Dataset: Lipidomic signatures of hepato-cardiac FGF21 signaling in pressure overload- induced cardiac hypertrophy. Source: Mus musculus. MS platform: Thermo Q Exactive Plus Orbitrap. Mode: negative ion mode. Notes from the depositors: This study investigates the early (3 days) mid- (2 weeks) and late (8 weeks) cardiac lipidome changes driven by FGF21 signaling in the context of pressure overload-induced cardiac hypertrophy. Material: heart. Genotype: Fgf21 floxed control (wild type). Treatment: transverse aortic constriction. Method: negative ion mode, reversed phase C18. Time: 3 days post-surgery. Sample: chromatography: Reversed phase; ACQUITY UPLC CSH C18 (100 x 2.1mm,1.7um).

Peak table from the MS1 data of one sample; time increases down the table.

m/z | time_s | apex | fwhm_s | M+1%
529.031 | 443 | 9.0e4 | 56 | -
491.034 | 443 | 8.0e4 | 14 | -
483.009 | 443 | 7.9e4 | 36 | -
380.999 | 443 | 6.4e4 | 7 | -
757.050 | 443 | 5.8e4 | 11 | -
696.498 | 444 | 1.2e5 | 10 | 45
688.493 | 444 | 1.1e5 | 10 | -
583.040 | 444 | 8.9e4 | 44 | -
187.096 | 444 | 8.6e4 | 65 | -
631.042 | 444 | 8.3e4 | 6 | -
190.993 | 444 | 8.1e4 | 35 | -
216.992 | 444 | 7.8e4 | 21 | -
445.012 | 444 | 7.4e4 | 11 | -
609.038 | 444 | 7.1e4 | 28 | -
635.054 | 444 | 6.2e4 | 11 | -
487.020 | 444 | 1.1e5 | 31 | -
185.002 | 444 | 7.9e4 | 32 | -
525.056 | 444 | 6.8e4 | 29 | -
599.035 | 444 | 6.6e4 | 33 | -
868.535 | 444 | 6.5e4 | 8 | -
575.016 | 444 | 5.8e4 | 14 | -
820.552 | 445 | 1.2e5 | 9 | 53
501.036 | 445 | 9.9e4 | 5 | -
479.034 | 445 | 9.1e4 | 37 | -
289.012 | 445 | 9.0e4 | 10 | -
397.031 | 445 | 8.1e4 | 47 | -
245.004 | 445 | 7.8e4 | 4 | -
593.043 | 445 | 7.3e4 | 34 | -
228.992 | 445 | 7.3e4 | 7 | -
180.991 | 445 | 7.2e4 | 13 | -
303.007 | 445 | 6.7e4 | 35 | -
187.941 | 445 | 6.6e4 | 6 | -
547.058 | 445 | 6.4e4 | 8 | -
607.059 | 445 | 5.9e4 | 6 | -
209.003 | 446 | 1.0e5 | 35 | -
435.028 | 446 | 8.5e4 | 49 | -
591.028 | 446 | 8.5e4 | 18 | -
353.005 | 446 | 8.0e4 | 9 | -
541.031 | 446 | 7.2e4 | 43 | -
276.991 | 446 | 7.0e4 | 33 | -
643.041 | 446 | 6.9e4 | 23 | -
195.006 | 446 | 6.8e4 | 35 | -
595.040 | 446 | 6.4e4 | 4 | -
215.013 | 446 | 5.9e4 | 34 | -
339.009 | 446 | 1.1e5 | 29 | -
493.050 | 446 | 9.5e4 | 5 | -
353.025 | 446 | 8.3e4 | 51 | -
333.018 | 446 | 7.6e4 | 35 | -
321.018 | 446 | 7.5e4 | 34 | -
527.015 | 446 | 7.2e4 | 5 | -
693.038 | 446 | 6.5e4 | 11 | -
313.012 | 446 | 6.2e4 | 7 | -
182.986 | 446 | 6.1e4 | 31 | -
697.049 | 446 | 5.9e4 | 9 | -
224.996 | 447 | 9.5e4 | 7 | -
545.025 | 447 | 9.2e4 | 18 | -
505.012 | 447 | 8.1e4 | 34 | -
307.002 | 447 | 7.9e4 | 26 | -
708.498 | 447 | 7.8e4 | 9 | -
255.006 | 447 | 6.6e4 | 31 | -
475.021 | 447 | 6.4e4 | 11 | -
173.925 | 448 | 1.2e5 | 31 | -
186.998 | 448 | 1.0e5 | 36 | -
176.997 | 448 | 9.5e4 | 42 | -
301.012 | 448 | 7.3e4 | 30 | -
745.052 | 448 | 6.6e4 | 6 | -
633.037 | 448 | 6.6e4 | 36 | -
513.036 | 448 | 6.5e4 | 8 | -
621.019 | 448 | 6.5e4 | 13 | -
271.021 | 448 | 6.4e4 | 22 | -
651.028 | 448 | 6.3e4 | 25 | -
585.019 | 448 | 5.9e4 | 5 | -
655.041 | 448 | 5.8e4 | 23 | -
192.988 | 449 | 8.6e4 | 31 | -
164.996 | 449 | 8.3e4 | 16 | -
305.023 | 449 | 8.1e4 | 34 | -
683.034 | 449 | 7.6e4 | 30 | -
559.021 | 449 | 6.9e4 | 29 | -
377.025 | 449 | 6.5e4 | 10 | -
403.021 | 449 | 6.4e4 | 9 | -
415.002 | 449 | 6.4e4 | 12 | -
553.013 | 449 | 6.0e4 | 8 | -
395.016 | 449 | 5.9e4 | 9 | -
573.037 | 449 | 5.9e4 | 5 | -
867.586 | 449 | 1.8e5 | 10 | -
337.030 | 449 | 1.0e5 | 27 | -
401.006 | 449 | 9.8e4 | 20 | -
625.050 | 449 | 8.1e4 | 33 | -
777.549 | 449 | 7.3e4 | 18 | -
623.034 | 449 | 7.1e4 | 9 | -
417.000 | 449 | 5.9e4 | 14 | -
247.000 | 450 | 1.2e5 | 50 | -
356.999 | 450 | 9.4e4 | 28 | -
308.998 | 450 | 9.1e4 | 10 | -
300.992 | 450 | 8.5e4 | 38 | -
234.999 | 451 | 9.8e4 | 38 | -
162.998 | 451 | 9.7e4 | 38 | -
201.940 | 451 | 6.8e4 | 39 | -
665.044 | 451 | 6.2e4 | 29 | -
818.550 | 451 | 6.0e4 | 6 | -
605.044 | 451 | 5.9e4 | 22 | -
769.558 | 451 | 1.0e5 | 11 | -
264.991 | 451 | 7.8e4 | 39 | -
223.019 | 451 | 7.5e4 | 33 | -
896.564 | 451 | 7.4e4 | 12 | -
769.540 | 451 | 7.1e4 | 6 | -
335.014 | 451 | 7.0e4 | 29 | -
473.005 | 451 | 6.8e4 | 36 | -
1013.506 | 451 | 6.8e4 | 8 | -
673.032 | 451 | 6.5e4 | 12 | -
245.004 | 451 | 6.3e4 | 5 | -
219.004 | 451 | 6.3e4 | 32 | -
547.058 | 451 | 5.8e4 | 6 | -
886.440 | 452 | 1.1e5 | 9 | -
268.986 | 452 | 9.0e4 | 9 | -
363.010 | 452 | 8.8e4 | 11 | -
212.997 | 452 | 7.7e4 | 5 | -
509.024 | 452 | 7.4e4 | 35 | -
451.003 | 452 | 6.7e4 | 39 | -
271.001 | 452 | 6.1e4 | 26 | -
217.009 | 452 | 6.0e4 | 24 | -
240.990 | 452 | 5.9e4 | 32 | -
822.567 | 453 | 9.2e4 | 9 | 81
517.031 | 453 | 6.7e4 | 31 | -
768.556 | 453 | 1.9e5 | 11 | -
816.547 | 453 | 1.7e5 | 7 | -
267.006 | 453 | 8.0e4 | 33 | -
551.033 | 453 | 8.0e4 | 39 | -
635.035 | 453 | 7.7e4 | 10 | -
623.053 | 453 | 7.6e4 | 6 | -
287.013 | 453 | 6.7e4 | 25 | -
401.042 | 453 | 6.5e4 | 40 | -
661.068 | 453 | 6.0e4 | 15 | -
173.002 | 453 | 5.9e4 | 29 | -
241.010 | 454 | 1.6e5 | 37 | -
976.508 | 454 | 1.6e5 | 13 | -
942.554 | 454 | 1.5e5 | 13 | 66
978.507 | 454 | 1.4e5 | 15 | 41
238.994 | 454 | 9.4e4 | 24 | -
371.015 | 454 | 8.2e4 | 25 | -
257.005 | 454 | 8.1e4 | 23 | -
298.996 | 454 | 7.7e4 | 35 | -
567.028 | 454 | 7.3e4 | 33 | -
358.995 | 454 | 7.2e4 | 36 | -
403.021 | 454 | 6.2e4 | 20 | -
245.004 | 455 | 9.1e4 | 5 | -
315.008 | 455 | 8.7e4 | 36 | -
248.999 | 455 | 8.6e4 | 41 | -
171.019 | 455 | 7.8e4 | 34 | -
252.990 | 455 | 7.2e4 | 36 | -
471.009 | 455 | 6.1e4 | 29 | -
295.001 | 455 | 6.1e4 | 32 | -
259.001 | 455 | 1.6e5 | 36 | -
212.997 | 455 | 9.5e4 | 10 | -
205.009 | 455 | 7.3e4 | 34 | -
227.013 | 455 | 7.3e4 | 6 | -
208.984 | 455 | 6.8e4 | 36 | -
521.044 | 455 | 6.2e4 | 20 | -
977.506 | 456 | 2.4e5 | 15 | -
183.006 | 456 | 9.0e4 | 35 | -
433.048 | 456 | 8.1e4 | 24 | -
269.005 | 456 | 6.5e4 | 33 | -
365.005 | 456 | 6.2e4 | 25 | -
340.860 | 457 | 7.6e4 | 16 | -
331.003 | 457 | 7.1e4 | 33 | -
463.003 | 457 | 6.1e4 | 5 | -
284.997 | 457 | 7.0e4 | 39 | -
463.040 | 457 | 6.9e4 | 15 | -
734.514 | 458 | 6.9e4 | 16 | -
657.056 | 458 | 6.8e4 | 25 | -
449.024 | 458 | 6.6e4 | 27 | -
523.040 | 458 | 6.1e4 | 18 | -
226.994 | 459 | 1.2e5 | 41 | -
214.993 | 459 | 1.0e5 | 37 | -
222.884 | 459 | 9.2e4 | 7 | -
385.011 | 459 | 7.1e4 | 26 | -
619.041 | 459 | 6.0e4 | 24 | -
285.017 | 459 | 6.7e4 | 16 | -
587.015 | 459 | 6.4e4 | 15 | -
373.011 | 460 | 1.4e5 | 23 | -
180.988 | 460 | 1.1e5 | 34 | -
427.021 | 460 | 7.1e4 | 14 | -
563.033 | 460 | 6.3e4 | 33 | -
260.999 | 460 | 5.9e4 | 10 | -
890.592 | 461 | 2.0e5 | 11 | 53
187.977 | 461 | 1.2e5 | 29 | -
948.471 | 461 | 9.3e4 | 12 | -
343.853 | 461 | 7.2e4 | 23 | -
539.035 | 461 | 7.1e4 | 29 | -
399.027 | 461 | 6.0e4 | 33 | -
797.535 | 462 | 2.6e5 | 11 | 59
984.513 | 462 | 1.1e5 | 8 | -
202.993 | 462 | 1.1e5 | 39 | -
245.004 | 462 | 9.4e4 | 10 | -
950.559 | 462 | 8.6e4 | 11 | -
793.555 | 462 | 8.1e4 | 21 | -
874.561 | 462 | 6.5e4 | 16 | -
234.983 | 462 | 6.3e4 | 22 | -
336.993 | 462 | 6.0e4 | 22 | -
619.022 | 462 | 5.9e4 | 38 | -
